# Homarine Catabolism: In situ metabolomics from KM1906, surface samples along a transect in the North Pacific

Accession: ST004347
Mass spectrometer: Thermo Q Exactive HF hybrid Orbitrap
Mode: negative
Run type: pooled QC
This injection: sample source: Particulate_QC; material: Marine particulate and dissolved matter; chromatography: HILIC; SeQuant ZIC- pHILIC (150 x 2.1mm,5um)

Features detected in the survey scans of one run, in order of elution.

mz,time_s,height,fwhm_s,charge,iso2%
196.885,982,5.3e4,10,-,-
456.848,983,7.1e4,32,-,-
209.030,984,6.3e4,30,-,-
214.081,985,3.8e5,24,-,-
212.131,985,1.2e5,67,-,-
78.918,985,6.5e4,22,-,-
351.860,986,1.5e5,23,-,-
215.009,986,1.1e5,104,-,-
227.017,986,8.8e4,24,-,-
122.035,987,2.5e5,5,-,-
118.040,987,2.4e5,8,-,-
107.024,987,2.1e5,4,-,-
95.024,987,1.7e5,6,-,-
159.067,987,1.7e5,21,-,-
99.925,987,1.6e5,27,-,-
124.051,987,1.4e5,17,-,-
112.998,987,1.0e5,47,-,-
314.889,987,1.0e5,53,-,-
144.056,987,1.0e5,7,-,-
172.062,987,9.9e4,13,-,-
146.035,987,6.4e4,6,-,-
134.035,988,2.6e5,9,-,-
123.055,988,1.7e5,6,-,-
146.071,988,1.3e5,14,-,-
151.039,988,6.2e4,5,-,-
196.903,989,3.4e5,27,-,-
114.933,990,2.5e5,22,-,-
61.001,990,2.2e5,11,-,-
136.891,990,7.5e4,23,-,-
134.894,991,2.6e5,16,-,-
313.931,991,1.1e5,57,-,-
118.926,992,1.2e5,24,-,-
176.895,992,1.0e5,17,-,-
212.134,992,9.5e4,23,-,-
216.853,992,9.4e4,13,-,-
144.975,992,6.4e4,14,-,-
428.837,993,1.2e5,25,-,-
214.080,993,3.8e5,39,-,-
93.033,993,2.6e5,52,-,-
212.876,993,1.1e5,26,-,-
